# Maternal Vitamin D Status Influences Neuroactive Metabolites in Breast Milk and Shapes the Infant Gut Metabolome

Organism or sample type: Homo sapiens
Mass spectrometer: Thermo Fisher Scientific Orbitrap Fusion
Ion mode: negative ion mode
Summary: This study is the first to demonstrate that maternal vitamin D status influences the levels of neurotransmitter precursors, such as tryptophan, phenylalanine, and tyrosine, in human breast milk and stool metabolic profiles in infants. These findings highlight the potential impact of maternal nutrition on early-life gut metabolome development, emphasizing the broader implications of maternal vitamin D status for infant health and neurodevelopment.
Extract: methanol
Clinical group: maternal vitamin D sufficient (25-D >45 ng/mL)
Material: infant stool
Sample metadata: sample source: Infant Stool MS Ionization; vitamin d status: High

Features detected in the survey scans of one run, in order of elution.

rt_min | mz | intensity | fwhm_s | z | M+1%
10.56 | 146.9386 | 5.1e4 | 4 | - | -
10.58 | 129.0557 | 9.5e4 | 5 | - | -
10.59 | 158.0823 | 1.4e5 | 4 | - | -
10.59 | 117.0192 | 6.5e4 | 6 | - | -
10.60 | 146.9386 | 4.9e4 | 6 | - | -
10.60 | 145.0506 | 3.8e4 | 6 | - | -
10.60 | 115.0400 | 2.5e4 | 6 | - | -
10.61 | 121.0294 | 4.2e4 | 9 | - | -
10.61 | 131.0713 | 3.8e4 | 4 | - | -
10.62 | 129.0557 | 8.6e4 | 2 | - | -
10.64 | 145.9308 | 9.5e4 | 15 | 1 | 3
10.64 | 162.9824 | 3.4e4 | 7 | - | -
10.64 | 283.0684 | 2.4e4 | 12 | - | -
10.65 | 129.0557 | 9.8e4 | 6 | - | -
10.65 | 165.0418 | 8.2e4 | 3 | - | -
10.67 | 217.1194 | 3.8e4 | 12 | - | -
10.68 | 202.0844 | 2.2e4 | 15 | - | -
10.69 | 158.9786 | 3.3e4 | 19 | - | -
10.70 | 146.9386 | 5.3e4 | 4 | - | -
10.70 | 259.0460 | 4.4e4 | 29 | - | -
10.71 | 363.1405 | 4.4e4 | 13 | - | -
10.71 | 121.0294 | 4.2e4 | 3 | - | -
10.73 | 117.0192 | 6.5e4 | 4 | - | -
10.74 | 117.9286 | 3.8e4 | 3 | - | -
10.74 | 145.0506 | 3.9e4 | 6 | - | -
10.75 | 144.0665 | 8.4e4 | 4 | - | -
10.75 | 131.0713 | 3.7e4 | 4 | - | -
10.78 | 121.0294 | 3.7e4 | 3 | - | -
10.79 | 144.0666 | 8.0e4 | 6 | 1 | 8
10.80 | 145.0506 | 3.7e4 | 3 | - | -
10.80 | 481.1676 | 3.2e4 | 9 | 1 | 22
10.80 | 131.0713 | 3.9e4 | 5 | - | -
10.80 | 112.9855 | 3.7e4 | 2 | - | -
10.80 | 247.1122 | 3.4e4 | 13 | - | -
10.80 | 173.0455 | 2.4e4 | 13 | - | -
10.81 | 146.9386 | 4.8e4 | 7 | - | -
10.82 | 438.1373 | 3.0e4 | 11 | - | -
10.83 | 278.1227 | 3.5e4 | 19 | - | -
10.85 | 121.0294 | 4.2e4 | 6 | - | -
10.86 | 112.9855 | 3.8e4 | 5 | - | -
10.87 | 145.9307 | 1.0e5 | 14 | - | -
10.87 | 129.0557 | 9.6e4 | 6 | - | -
10.91 | 229.1558 | 2.5e4 | 10 | - | -
10.92 | 145.9307 | 1.0e5 | 3 | - | -
10.93 | 146.9386 | 5.2e4 | 7 | - | -
10.93 | 112.9855 | 4.3e4 | 5 | - | -
10.93 | 121.0294 | 3.9e4 | 6 | - | -
10.94 | 202.0715 | 2.9e4 | 5 | - | -
10.96 | 162.9824 | 3.7e4 | 26 | - | -
10.96 | 131.0349 | 4.0e4 | 5 | - | -
10.97 | 275.0968 | 2.6e4 | 12 | - | -
10.98 | 144.0666 | 6.0e4 | 3 | - | -
10.98 | 145.0506 | 4.1e4 | 5 | - | -
10.99 | 204.0876 | 3.9e4 | 11 | 1 | 13
10.99 | 129.0557 | 9.3e4 | 8 | - | -
10.99 | 131.0713 | 3.8e4 | 4 | - | -
10.99 | 202.0845 | 2.2e4 | 19 | - | -
11.02 | 241.0830 | 9.3e4 | 10 | - | -
11.03 | 296.1138 | 2.6e4 | 11 | 1 | 18
11.03 | 112.9855 | 4.2e4 | 4 | - | -
11.07 | 112.9855 | 4.1e4 | 2 | - | -
11.07 | 121.0294 | 4.0e4 | 7 | - | -
11.07 | 131.0713 | 3.9e4 | 6 | - | -
11.09 | 146.9386 | 4.7e4 | 73 | - | -
11.09 | 177.0405 | 3.0e4 | 229 | - | -
11.09 | 202.0713 | 2.1e4 | 3 | - | -
11.09 | 117.0192 | 7.2e4 | 45 | - | -
11.10 | 129.0557 | 9.4e4 | 5 | - | -
11.12 | 145.9308 | 1.1e5 | 6 | - | -
11.13 | 145.0506 | 4.2e4 | 3 | - | -
11.13 | 161.0456 | 4.1e4 | 19 | - | -
11.13 | 131.0713 | 3.7e4 | 3 | - | -
11.14 | 117.9286 | 3.8e4 | 24 | - | -
11.14 | 309.1091 | 2.8e4 | 10 | - | -
11.16 | 275.9574 | 4.8e4 | 11 | - | -
11.16 | 352.1623 | 2.8e4 | 9 | 1 | 23
11.16 | 145.0506 | 3.6e4 | 2 | - | -
11.19 | 141.0305 | 2.4e4 | 101 | - | -
11.19 | 492.1835 | 7.1e4 | 11 | 1 | 22
11.19 | 267.0736 | 4.7e4 | 8 | - | -
11.19 | 247.9625 | 2.0e4 | 86 | - | -
11.20 | 144.0666 | 6.2e4 | 18 | - | -
11.20 | 121.0294 | 4.1e4 | 4 | - | -
11.21 | 129.0557 | 9.8e4 | 2 | - | -
11.23 | 112.9855 | 4.1e4 | 6 | - | -
11.24 | 202.0847 | 2.0e4 | 14 | - | -
11.25 | 145.0506 | 4.7e4 | 8 | - | -
11.28 | 121.0294 | 4.4e4 | 4 | - | -
11.28 | 129.0557 | 9.4e4 | 4 | - | -
11.29 | 131.0349 | 1.1e5 | 4 | - | -
11.30 | 478.1760 | 7.4e4 | 9 | 1 | 18
11.30 | 117.9286 | 4.1e4 | 9 | - | -
11.30 | 121.0294 | 3.8e4 | 4 | - | -
11.30 | 169.9927 | 2.2e4 | 104 | - | -
11.31 | 129.0557 | 9.5e4 | 4 | - | -
11.31 | 349.0098 | 2.0e4 | 10 | - | -
11.33 | 117.9286 | 4.2e4 | 3 | - | -
11.33 | 131.0713 | 3.8e4 | 12 | - | -
11.34 | 229.1557 | 3.0e4 | 8 | - | -
11.36 | 293.1143 | 2.1e4 | 8 | 1 | 19
11.38 | 227.1401 | 1.0e5 | 20 | 1 | 15
11.39 | 287.0707 | 2.0e4 | 12 | - | -
11.39 | 207.9312 | 1.3e5 | 81 | - | -
11.39 | 121.0294 | 4.1e4 | 3 | - | -
11.40 | 510.1521 | 2.9e4 | 9 | - | -
11.40 | 369.0427 | 2.0e4 | 12 | - | -
11.42 | 121.0294 | 3.7e4 | 2 | - | -
11.45 | 112.9855 | 4.2e4 | 8 | - | -
11.45 | 145.0506 | 4.1e4 | 10 | - | -
11.45 | 131.0349 | 2.9e4 | 19 | - | -
11.46 | 145.9307 | 1.1e5 | 6 | 1 | 3
11.46 | 269.1144 | 6.4e4 | 8 | 1 | 14
11.46 | 117.9286 | 4.2e4 | 13 | - | -
11.46 | 121.0294 | 4.1e4 | 6 | - | -
11.47 | 149.0244 | 3.5e4 | 12 | - | -
11.48 | 209.0932 | 5.7e4 | 8 | 1 | 12
11.48 | 346.1326 | 2.3e4 | 10 | 1 | 22
11.49 | 129.0556 | 9.8e4 | 28 | - | -
11.50 | 265.1195 | 3.6e4 | 9 | 1 | 16
11.50 | 117.0556 | 2.1e4 | 8 | - | -
11.53 | 117.0192 | 5.9e4 | 5 | - | -
11.53 | 535.2145 | 2.6e4 | 10 | 1 | 22
11.54 | 207.9311 | 1.0e5 | 8 | - | -
11.55 | 216.0595 | 2.4e4 | 10 | - | -
11.56 | 218.0970 | 3.1e4 | 5 | - | -
11.56 | 112.9855 | 3.6e4 | 3 | - | -
11.56 | 490.1255 | 3.1e4 | 7 | 1 | 22
11.56 | 146.0822 | 2.4e4 | 9 | - | -
11.57 | 317.0200 | 1.1e5 | 9 | 1 | 8
11.57 | 438.2173 | 5.8e4 | 6 | - | -
11.58 | 219.1004 | 2.1e4 | 8 | - | -
11.59 | 308.0986 | 2.2e4 | 9 | 1 | 12
11.60 | 318.0282 | 9.8e4 | 9 | 1 | 9
11.60 | 271.0149 | 8.5e4 | 9 | - | -
11.60 | 286.0908 | 3.7e4 | 9 | - | -
11.60 | 121.0294 | 3.5e4 | 7 | - | -
11.62 | 218.0974 | 2.7e4 | 8 | - | -
11.64 | 475.1046 | 3.6e4 | 6 | 1 | 25
11.65 | 156.0666 | 2.2e4 | 28 | - | -
11.65 | 112.9855 | 3.6e4 | 9 | - | -
11.65 | 422.1929 | 2.7e4 | 6 | - | -
11.65 | 117.0556 | 2.0e4 | 4 | - | -
11.67 | 232.0826 | 2.0e4 | 10 | - | -
11.70 | 116.0504 | 2.5e4 | 9 | - | -
11.71 | 145.0505 | 4.8e4 | 12 | - | -
11.71 | 348.0044 | 1.2e5 | 10 | 1 | 8
11.71 | 394.0100 | 1.1e5 | 10 | 1 | 14
11.71 | 349.0123 | 6.1e4 | 10 | - | -
11.71 | 552.0949 | 4.8e4 | 8 | 1 | 27
11.71 | 256.0745 | 2.4e4 | 10 | - | -
11.72 | 271.0700 | 4.8e4 | 10 | - | -
11.72 | 249.0880 | 2.4e4 | 9 | - | -
11.72 | 351.0127 | 2.3e4 | 11 | - | -
11.73 | 243.1713 | 4.2e4 | 9 | 1 | 18
11.75 | 145.9307 | 9.9e4 | 3 | - | -
11.75 | 352.9868 | 2.4e4 | 13 | - | -
11.75 | 279.0985 | 2.6e4 | 9 | 1 | 17
11.76 | 158.0822 | 1.4e5 | 3 | - | -
11.77 | 121.0294 | 3.9e4 | 4 | - | -
11.78 | 292.0860 | 6.8e4 | 11 | 1 | 13
11.78 | 200.0388 | 2.3e4 | 8 | - | -
11.79 | 244.0285 | 5.3e4 | 8 | - | -
11.79 | 117.9285 | 3.9e4 | 13 | - | -
11.79 | 387.2398 | 2.6e4 | 9 | 1 | 30
11.81 | 207.9311 | 1.2e5 | 8 | - | -
11.83 | 144.0666 | 6.2e4 | 5 | - | -
11.83 | 121.0294 | 3.5e4 | 3 | - | -
11.87 | 117.0192 | 6.1e4 | 5 | - | -
11.87 | 313.0787 | 2.8e4 | 9 | 1 | 16
11.87 | 332.1824 | 2.4e4 | 8 | 1 | 14
11.88 | 401.2555 | 3.0e4 | 8 | 1 | 33
11.88 | 347.1456 | 2.1e4 | 8 | - | -
11.89 | 202.0714 | 2.2e4 | 7 | - | -
11.90 | 145.0506 | 9.5e4 | 12 | - | -
11.90 | 112.9855 | 4.5e4 | 18 | - | -
11.90 | 117.9286 | 4.4e4 | 7 | - | -
11.90 | 261.8510 | 3.0e4 | 27 | - | -
11.90 | 499.1471 | 2.2e4 | 9 | 1 | 33
11.91 | 121.0294 | 3.9e4 | 6 | 1 | 10
11.93 | 207.9311 | 1.4e5 | 10 | - | -
11.93 | 352.8532 | 9.3e4 | 27 | - | -
11.95 | 117.0192 | 6.4e4 | 6 | - | -
11.96 | 231.1350 | 1.0e5 | 8 | 1 | 12
11.96 | 279.0847 | 1.2e5 | 8 | 1 | 11
11.96 | 121.0294 | 3.7e4 | 6 | - | -
11.96 | 192.9288 | 2.0e4 | 26 | - | -
11.97 | 165.0305 | 5.0e4 | 2 | - | -
11.97 | 187.0612 | 2.1e4 | 13 | - | -
11.98 | 129.0557 | 9.4e4 | 46 | - | -
11.98 | 307.8558 | 3.6e4 | 27 | - | -
11.99 | 294.1460 | 4.2e4 | 8 | - | -
11.99 | 239.0597 | 2.9e4 | 365 | - | -
11.99 | 202.0713 | 2.3e4 | 8 | - | -
11.99 | 145.9307 | 1.4e5 | 23 | - | -
11.99 | 117.0192 | 5.7e4 | 3 | - | -
12.00 | 184.0615 | 6.2e4 | 9 | 1 | 11
12.00 | 322.1405 | 4.8e4 | 15 | - | -
12.01 | 243.1714 | 4.3e4 | 12 | - | -
12.03 | 121.0406 | 5.8e4 | 3 | - | -
12.04 | 117.9286 | 4.2e4 | 6 | - | -
